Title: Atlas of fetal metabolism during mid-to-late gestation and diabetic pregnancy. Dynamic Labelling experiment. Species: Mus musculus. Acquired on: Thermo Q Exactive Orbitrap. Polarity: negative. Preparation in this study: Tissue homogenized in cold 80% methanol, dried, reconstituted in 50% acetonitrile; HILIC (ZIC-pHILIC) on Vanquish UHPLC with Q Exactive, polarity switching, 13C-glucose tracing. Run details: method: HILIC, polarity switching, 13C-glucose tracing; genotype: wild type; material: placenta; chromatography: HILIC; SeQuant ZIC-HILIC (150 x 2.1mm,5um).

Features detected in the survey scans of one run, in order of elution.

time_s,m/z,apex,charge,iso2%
530,159.028,4.3e4,-,-
530,141.018,4.1e4,-,-
530,392.012,4.0e4,-,-
530,263.941,4.0e4,-,-
530,97.028,3.9e4,-,-
530,71.577,3.8e4,-,-
530,290.098,3.8e4,-,-
530,785.198,3.2e4,-,-
530,215.055,3.1e4,-,-
530,331.071,3.0e4,-,-
530,201.037,3.0e4,-,-
530,263.076,2.4e4,-,-
530,362.979,2.3e4,-,-
533,219.061,2.1e5,-,-
533,383.118,1.6e5,1,-
533,425.129,1.1e5,-,-
533,138.979,1.1e5,-,-
533,102.026,1.1e5,-,-
533,231.026,8.9e4,-,-
533,370.030,8.7e4,-,-
533,350.049,8.6e4,-,-
533,141.008,8.5e4,-,-
533,407.106,7.0e4,-,-
533,276.083,6.5e4,-,-
533,103.030,5.5e4,-,-
533,180.003,4.7e4,-,-
533,228.062,4.6e4,-,-
533,488.057,4.5e4,-,-
533,163.023,4.3e4,-,-
533,352.055,4.2e4,-,-
533,384.965,4.0e4,-,-
533,323.061,3.6e4,-,-
533,733.179,3.6e4,-,-
533,337.077,3.3e4,-,-
533,215.066,2.7e4,-,-
533,199.054,2.4e4,-,-
533,132.866,2.1e4,-,-
533,114.018,1.7e4,-,-
536,105.018,2.1e5,-,-
536,379.006,1.6e5,-,-
